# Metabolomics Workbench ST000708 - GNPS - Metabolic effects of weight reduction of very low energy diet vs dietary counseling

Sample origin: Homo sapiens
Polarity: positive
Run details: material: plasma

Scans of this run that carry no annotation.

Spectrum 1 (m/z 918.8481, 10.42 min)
88.113,0.14 | 612.880,0.10 | 613.890,1.00 | 614.894,0.93 |
615.897,0.06 | 918.846,0.58

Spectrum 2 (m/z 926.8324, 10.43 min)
203.177,0.06 | 287.238,0.06 | 288.238,0.08 | 339.288,0.09 |
340.293,0.09 | 577.512,0.10 | 578.522,0.20 | 579.520,0.16 |
603.529,0.30 | 604.535,0.91 | 605.539,1.00 | 624.508,0.07 |
625.514,0.22 | 626.520,0.52 | 627.519,0.66 | 628.536,0.09 |
629.541,0.12 | 652.537,0.21 | 653.538,0.24 | 891.771,0.08 |
909.772,0.81 | 923.857,0.05

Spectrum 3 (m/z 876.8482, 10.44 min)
263.236,0.04 | 575.501,0.40 | 576.504,0.90 | 577.508,1.00 |
578.519,0.76 | 579.522,0.80 | 601.517,0.31 | 602.520,0.85 |
603.523,0.95 | 604.536,0.19 | 605.538,0.24 | 841.753,0.07 |
859.764,0.41 | 873.995,0.06

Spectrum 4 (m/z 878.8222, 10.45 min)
575.498,0.06 | 576.503,0.30 | 577.508,0.70 | 578.513,1.00 |
579.520,0.90 | 580.526,0.67 | 581.528,0.39 | 602.517,0.23 |
603.524,0.57 | 604.528,0.73 | 605.530,0.63 | 606.542,0.10 |
607.548,0.07 | 861.763,0.30

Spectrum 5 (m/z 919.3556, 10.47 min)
612.882,0.04 | 613.892,0.44 | 614.895,0.79 | 615.898,0.06 |
919.355,1.00

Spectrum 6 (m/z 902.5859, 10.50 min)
577.514,0.06 | 578.521,0.07 | 579.525,0.07 | 600.506,0.12 |
601.515,0.45 | 602.520,0.92 | 603.524,1.00 | 604.536,0.60 |
605.539,0.61 | 628.536,0.07 | 629.540,0.11 | 867.769,0.07 |
885.779,0.47 | 899.916,0.05

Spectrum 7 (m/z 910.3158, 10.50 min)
589.519,0.04 | 599.527,0.04 | 601.511,0.14 | 602.520,0.17 |
603.526,0.24 | 604.542,0.16 | 605.534,0.16 | 605.842,0.12 |
606.847,0.14 | 607.855,0.20 | 608.845,0.05 | 608.862,0.09 |
609.867,0.13 | 610.872,0.06 | 611.872,0.09 | 628.538,0.07 |
629.543,0.03 | 631.561,0.04 | 652.532,0.04 | 892.760,0.05 |
892.787,0.04 | 910.306,1.00

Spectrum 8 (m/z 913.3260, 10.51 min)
269.224,0.01 | 287.238,0.02 | 591.530,0.08 | 592.535,0.08 |
599.511,0.02 | 600.497,0.01 | 607.856,0.02 | 608.859,0.21 |
609.860,0.25 | 610.869,0.22 | 611.874,0.16 | 612.494,0.01 |
612.882,0.07 | 613.881,0.04 | 614.515,0.03 | 615.528,0.02 |
625.505,0.02 | 626.517,0.02 | 640.538,0.01 | 895.775,0.01 |
896.776,0.04 | 913.316,1.00

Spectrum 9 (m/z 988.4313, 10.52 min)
88.111,0.07 | 906.758,1.00 | 988.435,0.77

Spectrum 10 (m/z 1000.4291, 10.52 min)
88.116,0.15 | 89.120,0.08 | 100.113,0.09 | 101.116,0.08 |
102.088,0.08 | 102.126,0.22 | 102.132,0.03 | 116.146,0.20 |
578.520,0.06 | 603.514,0.53 | 655.570,0.21 | 701.617,0.21 |
932.782,0.41 | 983.820,0.08 | 1000.442,1.00

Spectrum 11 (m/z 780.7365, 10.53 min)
481.459,0.35 | 493.428,0.06 | 495.438,0.16 | 507.477,0.98 |
509.492,0.34 | 521.455,0.25 | 535.508,0.42 | 537.521,0.32 |
563.539,0.76 | 565.557,0.05 | 745.624,0.08 | 763.713,0.31 |
780.743,1.00

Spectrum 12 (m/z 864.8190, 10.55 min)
549.484,0.06 | 550.490,0.06 | 551.492,0.07 | 563.500,0.34 |
564.505,0.90 | 565.509,1.00 | 566.519,0.24 | 567.523,0.25 |
575.501,0.07 | 576.504,0.26 | 577.511,0.39 | 578.520,0.35 |
579.524,0.40 | 589.517,0.14 | 590.521,0.54 | 591.524,0.70 |
592.535,0.09 | 593.540,0.12 | 603.532,0.07 | 604.536,0.28 |
605.540,0.38 | 847.764,0.09

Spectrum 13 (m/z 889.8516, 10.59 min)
575.507,0.13 | 576.504,0.24 | 588.505,0.09 | 589.516,0.57 |
590.521,1.00 | 591.530,0.35 | 592.537,0.62 | 601.517,0.22 |
602.521,0.50 | 603.532,0.15 | 604.538,0.34 | 615.535,0.13 |
616.535,0.31 | 618.554,0.08 | 872.782,0.23

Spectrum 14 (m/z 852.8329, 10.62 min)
550.488,0.08 | 551.499,0.25 | 552.506,0.52 | 553.509,0.55 |
577.518,0.25 | 578.521,0.84 | 579.524,1.00 | 581.538,0.05 |
607.555,0.05

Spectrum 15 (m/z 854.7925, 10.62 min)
550.510,0.01 | 551.491,0.03 | 552.498,0.07 | 553.505,0.11 |
554.515,0.17 | 555.511,0.08 | 578.523,0.09 | 579.527,0.17 |
580.527,0.29 | 581.531,0.19 | 854.796,1.00

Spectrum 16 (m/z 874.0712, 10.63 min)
135.123,0.26 | 575.516,1.00 | 576.494,0.67 | 576.503,0.53 |
576.526,0.27 | 577.512,0.67 | 577.522,0.27 | 585.509,0.13 |
600.496,0.27 | 601.511,0.41 | 602.516,0.55 | 603.526,0.27 |
856.759,0.33

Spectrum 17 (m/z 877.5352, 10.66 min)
575.504,0.16 | 576.507,0.27 | 577.518,0.82 | 578.521,1.00 |
579.534,0.13 | 580.537,0.21 | 603.535,0.58 | 604.538,0.85 |
606.553,0.06 | 860.780,0.12 | 875.000,0.05

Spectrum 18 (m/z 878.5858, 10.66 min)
575.502,0.05 | 576.507,0.17 | 577.516,0.49 | 578.522,0.99 |
579.525,1.00 | 580.537,0.14 | 581.540,0.13 | 603.534,0.20 |
604.538,0.65 | 605.541,0.73 | 861.781,0.08

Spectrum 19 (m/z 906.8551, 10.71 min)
576.507,0.04 | 577.511,0.07 | 602.517,0.06 | 603.527,0.25 |
604.533,0.49 | 605.539,0.87 | 606.545,1.00 | 607.548,0.83 |
608.561,0.25 | 609.562,0.18 | 631.554,0.05 | 632.569,0.08 |
633.576,0.07 | 889.799,0.15

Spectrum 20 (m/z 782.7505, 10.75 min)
481.461,0.05 | 495.443,0.10 | 509.491,1.00 | 523.470,0.18 |
537.520,0.60 | 565.554,0.32 | 765.735,0.20 | 782.759,0.52

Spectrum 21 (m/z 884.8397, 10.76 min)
537.521,0.14 | 563.537,0.07 | 599.500,0.11 | 601.517,1.00 |
611.537,0.07 | 627.531,0.17 | 867.781,0.11

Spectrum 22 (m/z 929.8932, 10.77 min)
315.268,0.09 | 579.533,0.28 | 580.537,0.44 | 599.501,0.07 |
600.504,0.17 | 601.518,0.12 | 602.521,0.24 | 603.532,0.09 |
604.536,0.20 | 605.548,0.26 | 606.552,0.45 | 627.533,0.42 |
628.537,0.89 | 629.549,0.40 | 630.552,0.82 | 631.562,0.22 |
632.568,0.43 | 655.559,0.23 | 656.568,0.52 | 894.797,0.11 |
912.808,1.00 | 926.874,0.06

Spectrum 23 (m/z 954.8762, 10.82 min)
297.258,0.06 | 313.255,0.04 | 315.267,0.11 | 339.289,0.04 |
341.303,0.04 | 605.550,0.71 | 607.568,0.15 | 625.518,0.05 |
627.536,0.08 | 631.565,0.05 | 633.579,0.10 | 653.547,1.00 |
655.566,0.65 | 681.587,0.09 | 919.816,0.05 | 937.820,0.78

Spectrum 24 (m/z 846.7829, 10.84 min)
547.471,0.06 | 549.493,0.06 | 561.488,0.08 | 563.501,0.17 |
573.482,0.05 | 575.501,0.84 | 589.516,0.54 | 601.521,0.04 |
603.530,0.11 | 829.746,0.04 | 846.772,1.00

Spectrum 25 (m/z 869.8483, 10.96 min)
579.532,0.10 | 580.538,0.58 | 581.541,1.00 | 582.542,0.85

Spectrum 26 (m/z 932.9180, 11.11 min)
575.502,0.18 | 577.518,0.06 | 603.534,0.63 | 605.549,0.18 |
631.565,0.32 | 633.580,1.00 | 635.596,0.23 | 659.596,0.20 |
661.610,0.07 | 915.832,0.06

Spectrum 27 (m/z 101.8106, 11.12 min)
58.068,0.13 | 60.048,1.00 | 60.084,0.68 | 74.098,0.07

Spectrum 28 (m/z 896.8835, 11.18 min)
579.536,0.14 | 580.535,0.46 | 581.542,0.45 | 607.564,0.26 |
608.567,0.94 | 609.571,1.00 | 893.966,0.05

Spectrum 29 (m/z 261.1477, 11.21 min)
98.976,1.00 | 99.978,0.41 | 129.051,0.06 | 140.002,0.30 |
141.003,0.10 | 141.046,0.13 | 156.978,0.14 | 158.991,0.17 |
159.034,0.34 | 159.993,0.21 | 160.007,0.05 | 160.032,0.24 |
201.063,0.56 | 220.093,0.08 | 242.973,0.17 | 244.128,0.08

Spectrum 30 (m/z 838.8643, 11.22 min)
537.522,0.18 | 551.501,0.10 | 565.554,1.00 | 579.533,0.06 |
821.795,0.12

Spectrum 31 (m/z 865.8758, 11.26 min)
563.539,0.06 | 564.542,0.11 | 565.553,0.26 | 566.557,0.48 |
577.522,0.07 | 578.519,0.19 | 591.571,0.43 | 592.573,1.00 |
848.813,0.19

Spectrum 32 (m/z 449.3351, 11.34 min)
59.062,0.50 | 59.086,0.03 | 223.125,0.06 | 449.334,1.00

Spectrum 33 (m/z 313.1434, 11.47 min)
65.040,0.04 | 91.055,0.84 | 105.027,0.04 | 149.022,1.00 |
187.030,0.05 | 205.086,0.28 | 239.074,0.05 | 269.035,0.14 |
296.196,0.04 | 313.146,0.38

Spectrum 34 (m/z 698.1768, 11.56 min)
521.136,0.12 | 594.168,0.18 | 638.158,1.00 | 656.163,0.04 |
698.178,0.49

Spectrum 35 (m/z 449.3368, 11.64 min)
59.062,0.42 | 350.329,0.03 | 389.191,0.03 | 431.206,0.02 |
449.338,1.00

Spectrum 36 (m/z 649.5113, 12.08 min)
88.113,0.16 | 562.403,1.00

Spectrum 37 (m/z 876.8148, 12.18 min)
575.503,0.05 | 577.519,1.00 | 603.534,0.58

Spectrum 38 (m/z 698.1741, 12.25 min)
521.138,0.13 | 594.167,0.19 | 638.158,1.00 | 656.168,0.05 |
698.178,0.52

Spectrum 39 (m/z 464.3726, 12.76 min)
74.098,0.74 | 88.113,0.05 | 149.023,0.03 | 149.063,0.04 |
207.032,0.04 | 223.067,0.05 | 341.014,0.15 | 342.015,0.04 |
343.017,0.47 | 429.082,0.04 | 429.099,0.07 | 431.089,0.34 |
447.118,0.63 | 447.335,0.05 | 464.371,1.00

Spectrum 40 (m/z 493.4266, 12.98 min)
102.128,1.00 | 103.131,0.28 | 364.176,0.05 | 420.237,0.04 |
476.301,0.08

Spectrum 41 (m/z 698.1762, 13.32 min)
521.137,0.12 | 594.169,0.20 | 638.157,1.00 | 656.170,0.06 |
698.179,0.47

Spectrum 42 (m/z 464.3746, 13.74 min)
74.098,0.78 | 88.114,0.12 | 102.131,0.05 | 147.064,0.06 |
223.066,0.06 | 326.979,0.04 | 341.006,0.03 | 342.013,0.05 |
343.016,0.39 | 431.085,0.46 | 447.116,0.58 | 464.372,1.00

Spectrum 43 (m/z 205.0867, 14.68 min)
63.930,0.08 | 78.953,0.15 | 84.997,0.12 | 85.946,0.05 |
103.007,0.12 | 119.979,0.13 | 122.941,0.28 | 127.956,0.40 |
128.955,0.42 | 145.056,0.15 | 150.949,0.04 | 163.967,1.00 |
169.966,0.67 | 170.968,0.78 | 186.991,0.38 | 187.993,0.48

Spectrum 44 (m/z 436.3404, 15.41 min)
57.074,0.05 | 71.087,0.03 | 88.113,0.11 | 102.126,0.05 |
149.024,0.52 | 167.037,0.10 | 261.150,0.02 | 263.051,0.09 |
271.973,0.13 | 279.159,0.08 | 348.041,0.06 | 353.207,0.04 |
376.036,0.06 | 391.282,0.40 | 419.236,0.08 | 419.307,0.19 |
419.331,0.03 | 419.352,0.06 | 436.340,1.00

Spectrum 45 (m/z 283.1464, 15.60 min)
88.114,0.07 | 96.951,0.09 | 102.969,0.77 | 114.961,1.00 |
162.989,0.34 | 163.026,0.48 | 165.004,0.04 | 171.023,0.28 |
180.978,0.10 | 181.058,0.05 | 181.106,0.06 | 222.964,0.10 |
223.045,0.22 | 223.085,0.12 | 223.109,0.04 | 227.087,0.24 |
241.116,0.04 | 283.150,0.86

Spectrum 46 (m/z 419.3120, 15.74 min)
57.073,0.05 | 71.087,0.14 | 85.102,0.13 | 88.113,0.09 |
127.149,0.11 | 149.022,1.00 | 167.035,0.08 | 257.003,0.06 |
275.163,0.17 | 293.176,0.10 | 298.940,0.13 | 314.969,0.16 |
340.944,0.09 | 358.955,0.18 | 419.312,0.98

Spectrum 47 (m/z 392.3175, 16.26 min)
149.023,1.00 | 150.026,0.54 | 167.033,0.12 | 168.037,0.06 |
280.163,0.06

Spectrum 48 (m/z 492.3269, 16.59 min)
102.128,1.00 | 363.173,0.09 | 419.236,0.06 | 475.291,0.11 |
492.323,0.04

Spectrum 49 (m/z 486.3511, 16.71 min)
88.113,0.39 | 486.355,1.00

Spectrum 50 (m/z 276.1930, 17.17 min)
98.976,0.22 | 113.950,0.06 | 114.947,0.06 | 129.058,0.06 |
155.975,0.26 | 158.011,0.46 | 161.098,0.07 | 164.072,0.05 |
175.003,0.06 | 177.126,0.08 | 178.124,0.07 | 215.968,0.13 |
216.032,0.08 | 216.051,0.15 | 217.157,0.10 | 218.150,0.06 |
220.132,0.21 | 233.194,0.09 | 234.185,1.00 | 259.163,0.06 |
259.203,0.06 | 276.196,0.95

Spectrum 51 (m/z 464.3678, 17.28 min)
74.098,0.62 | 88.114,0.10 | 147.065,0.06 | 149.022,0.03 |
207.031,0.05 | 223.065,0.05 | 341.014,0.06 | 342.030,0.02 |
343.015,0.25 | 385.972,0.03 | 429.095,0.12 | 431.085,0.26 |
447.120,0.44 | 447.150,0.04 | 447.347,0.06 | 464.374,1.00

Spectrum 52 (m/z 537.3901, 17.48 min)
281.053,0.03 | 282.050,0.02 | 282.280,0.01 | 416.035,0.01 |
504.112,0.02 | 520.152,0.02 | 537.394,1.00

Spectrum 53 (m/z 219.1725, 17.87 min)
54.989,0.07 | 98.976,1.00 | 158.996,0.15 | 159.032,0.33 |
203.142,0.07 | 219.174,0.30

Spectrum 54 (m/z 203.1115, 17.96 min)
82.999,1.00 | 101.008,0.60 | 101.950,0.12 | 102.090,0.09 |
143.018,0.10 | 143.055,0.85 | 203.113,0.26

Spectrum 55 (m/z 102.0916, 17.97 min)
60.047,1.00 | 60.083,0.13 | 102.093,0.85

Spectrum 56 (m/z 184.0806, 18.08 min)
82.999,1.00 | 100.042,0.04 | 101.010,0.54 | 101.948,0.06 |
124.025,0.61 | 125.104,0.06 | 142.979,0.13 | 143.054,0.48 |
166.055,0.06 | 166.114,0.04 | 184.080,0.42

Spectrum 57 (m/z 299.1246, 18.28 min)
57.073,0.05 | 96.951,0.15 | 98.975,0.06 | 112.922,0.04 |
130.938,0.72 | 136.920,0.04 | 153.012,0.06 | 178.947,0.05 |
180.978,0.12 | 186.999,1.00 | 194.958,0.04 | 196.925,0.05 |
216.948,0.23 | 239.049,0.04 | 243.063,0.37 | 257.964,0.07 |
280.928,0.05 | 299.128,0.66

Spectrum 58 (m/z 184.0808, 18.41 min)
82.998,1.00 | 83.019,0.06 | 101.009,0.42 | 124.026,0.48 |
142.109,0.12 | 143.049,0.36 | 184.077,0.12

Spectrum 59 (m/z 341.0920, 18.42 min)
77.038,0.04 | 132.926,0.03 | 152.062,0.11 | 154.942,0.06 |
160.005,0.03 | 165.069,0.04 | 174.975,0.03 | 194.919,0.03 |
194.936,0.03 | 214.953,0.16 | 220.940,0.08 | 229.043,0.10 |
236.930,0.04 | 252.884,0.08 | 258.951,0.03 | 258.984,0.03 |
280.941,0.09 | 296.870,0.08 | 296.894,0.03 | 296.928,0.03 |
296.959,0.08 | 341.095,1.00

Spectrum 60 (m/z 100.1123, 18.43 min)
53.041,0.05 | 55.057,1.00 | 58.068,0.05 | 83.087,0.79 |
100.114,0.79

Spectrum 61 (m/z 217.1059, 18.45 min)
54.989,0.07 | 71.953,0.04 | 98.975,1.00 | 99.010,0.06 |
114.919,0.17 | 139.019,0.06 | 154.094,0.06 | 156.929,0.08 |
157.018,0.39 | 158.013,0.13 | 158.996,0.05 | 173.084,0.08 |
217.104,0.39

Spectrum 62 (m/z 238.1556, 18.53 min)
84.083,0.27 | 88.111,0.10 | 98.977,0.12 | 99.981,0.10 |
112.050,0.16 | 127.084,0.14 | 136.922,0.31 | 137.069,0.10 |
154.058,0.22 | 154.096,0.08 | 155.079,0.10 | 159.036,0.21 |
160.039,0.19 | 193.151,0.09 | 196.103,0.22 | 196.147,0.09 |
196.919,0.15 | 220.094,0.07 | 221.101,0.07 | 221.135,0.12 |
221.148,0.16 | 238.156,1.00

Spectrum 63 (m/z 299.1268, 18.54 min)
57.073,0.07 | 96.950,0.14 | 123.079,0.04 | 130.938,0.87 |
135.001,0.06 | 152.916,0.05 | 153.015,0.13 | 178.949,0.04 |
180.980,0.13 | 187.000,1.00 | 194.916,0.07 | 209.074,0.05 |
210.867,0.05 | 216.948,0.18 | 236.959,0.05 | 239.139,0.05 |
243.062,0.41 | 299.126,0.82
